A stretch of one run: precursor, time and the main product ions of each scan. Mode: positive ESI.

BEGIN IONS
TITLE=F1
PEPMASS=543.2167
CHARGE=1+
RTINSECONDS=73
188.0708 999
205.0974 316
146.0602 183
END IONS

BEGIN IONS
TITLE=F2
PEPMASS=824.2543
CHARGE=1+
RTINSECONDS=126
224.0555 999
196.0604 611
242.0658 575
181.0372 101
153.0546 46
END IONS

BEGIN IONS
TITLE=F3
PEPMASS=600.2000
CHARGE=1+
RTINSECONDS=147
204.1019 999
147.0440 877
180.1018 405
150.0913 360
546.2596 282
516.2491 260
273.1593 235
216.1230 203
275.1750 200
179.0484 170
198.1124 167
308.0902 136
400.2230 136
370.2124 133
293.1125 119
382.2126 115
162.0219 100
582.2809 96
438.2383 96
292.2013 84
234.1335 80
84.0808 69
76.0217 68
119.0491 66
111.0440 65
418.2335 64
528.2490 63
166.0498 63
END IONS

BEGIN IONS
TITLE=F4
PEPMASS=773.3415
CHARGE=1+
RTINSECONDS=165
147.0441 999
204.1021 437
773.3402 398
146.0601 239
292.2016 125
438.2399 99
174.0551 86
119.0492 75
627.3041 69
203.1177 63
274.1916 53
218.1180 51
275.1750 45
END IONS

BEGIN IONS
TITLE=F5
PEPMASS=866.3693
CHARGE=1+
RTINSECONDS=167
177.0547 999
207.0652 523
234.1125 407
145.0285 280
866.3699 268
175.0390 209
322.2121 197
498.2585 182
304.2012 91
233.1291 66
305.1858 61
147.0442 60
248.1285 46
690.3211 43
351.1081 43
251.1403 41
END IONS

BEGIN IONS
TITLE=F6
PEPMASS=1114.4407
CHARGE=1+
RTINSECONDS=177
147.0442 999
177.0550 632
204.1023 518
119.0496 83
145.0286 82
260.9773 65
775.3599 62
788.2018 57
263.8653 57
644.0954 56
264.8339 52
187.9111 50
463.4630 48
215.8245 47
END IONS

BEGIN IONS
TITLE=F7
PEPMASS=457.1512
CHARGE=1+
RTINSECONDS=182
232.0708 999
457.1466 354
86.0965 254
245.1861 64
213.1603 59
END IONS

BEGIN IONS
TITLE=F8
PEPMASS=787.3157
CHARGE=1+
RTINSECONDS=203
787.3160 999
207.0652 527
175.0390 217
577.2250 117
147.0443 40
609.2682 36
433.1833 32
232.0716 28
383.1497 26
167.0702 24
119.0493 23
201.0370 23
399.1765 22
86.0966 22
END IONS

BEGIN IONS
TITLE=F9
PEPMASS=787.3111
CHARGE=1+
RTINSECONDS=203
207.0654 999
787.3126 430
175.0393 360
147.0439 110
167.0703 78
119.0491 71
577.2243 46
END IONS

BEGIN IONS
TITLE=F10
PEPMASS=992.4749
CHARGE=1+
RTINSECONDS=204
147.0441 999
213.1275 772
204.1019 497
150.0913 349
180.1022 309
890.4278 111
275.1753 85
203.1168 75
119.0495 74
273.1860 57
541.7639 56
953.6010 53
81.0337 50
212.1367 50
135.0452 46
END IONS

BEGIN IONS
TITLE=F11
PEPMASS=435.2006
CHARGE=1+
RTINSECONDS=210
435.1989 999
185.0423 374
273.1453 247
87.9232 29
398.7635 27
END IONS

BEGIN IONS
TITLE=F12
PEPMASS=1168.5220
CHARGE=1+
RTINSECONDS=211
147.0439 999
213.1274 383
177.0546 366
204.1022 324
119.0494 60
207.0653 58
91.0542 56
708.7993 55
402.9751 52
END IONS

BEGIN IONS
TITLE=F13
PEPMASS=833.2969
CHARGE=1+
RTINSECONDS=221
833.3008 999
175.0369 672
147.0444 225
815.4232 86
204.1028 68
453.1516 64
177.0541 50
348.2601 47
93.9725 41
106.1340 40
END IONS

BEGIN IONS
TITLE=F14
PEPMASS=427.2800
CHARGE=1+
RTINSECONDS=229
427.2738 999
133.0609 550
364.2489 443
409.2691 290
87.0555 223
295.2258 172
304.2263 164
346.2375 152
322.2390 133
277.2167 113
368.2453 54
350.2333 40
105.0698 40
93.0701 39
177.0554 39
95.0857 38
161.1334 38
81.0700 36
109.1013 35
336.2559 34
222.1505 33
318.2441 32
107.0853 32
91.0544 31
320.2585 31
97.1013 30
332.2210 29
306.2416 29
END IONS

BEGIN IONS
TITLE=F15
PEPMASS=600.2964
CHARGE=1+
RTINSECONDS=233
453.2419 999
282.1519 198
384.1716 182
350.2151 148
242.1209 99
368.2258 86
270.1031 78
275.2002 69
168.0842 69
213.1275 68
344.1402 65
525.2625 57
231.0435 54
81.0700 45
END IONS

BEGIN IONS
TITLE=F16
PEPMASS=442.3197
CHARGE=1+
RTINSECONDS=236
116.0706 999
212.1645 992
424.3050 120
277.2156 70
END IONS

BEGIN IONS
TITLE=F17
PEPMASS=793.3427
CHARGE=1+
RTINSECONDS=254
167.0703 999
213.1274 803
417.1546 548
181.0492 310
215.1429 283
173.0600 257
387.1426 163
399.1424 132
233.0807 127
357.1718 102
793.3367 97
211.1115 96
107.0492 58
235.0965 50
249.1126 50
END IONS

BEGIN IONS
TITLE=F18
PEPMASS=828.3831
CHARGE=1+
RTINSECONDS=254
231.1377 999
213.1275 823
393.1911 222
375.1802 189
357.1696 59
147.0441 53
110.1099 42
END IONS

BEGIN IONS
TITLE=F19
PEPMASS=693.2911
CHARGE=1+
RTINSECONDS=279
161.0597 999
301.1060 831
213.1274 155
269.0797 143
137.0595 65
231.1387 59
552.7648 41
END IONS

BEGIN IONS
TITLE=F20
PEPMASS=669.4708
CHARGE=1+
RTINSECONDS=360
669.4705 999
333.2037 284
294.1328 137
389.2309 65
317.2086 55
312.1428 45
373.2372 20
95.0857 19
248.1276 15
337.2750 14
220.1344 12
271.8068 12
END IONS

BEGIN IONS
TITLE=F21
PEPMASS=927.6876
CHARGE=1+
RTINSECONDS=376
927.6896 999
615.4589 391
335.2188 142
647.4453 86
488.4625 85
674.9720 84
360.6923 62
134.0415 60
88.0011 56
END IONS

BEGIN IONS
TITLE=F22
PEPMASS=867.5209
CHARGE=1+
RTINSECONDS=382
799.5318 999
519.2932 210
521.3018 183
677.9448 65
170.0384 54
226.1565 48
136.1111 48
783.4805 47
153.1389 45
125.0121 44
END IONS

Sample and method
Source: Zea mays, Bacillus subtilis
MS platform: Q-Exactive
Preparation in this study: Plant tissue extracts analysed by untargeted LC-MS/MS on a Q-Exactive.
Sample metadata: material: seed; time: time point T3
Data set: Corn Time Laps II
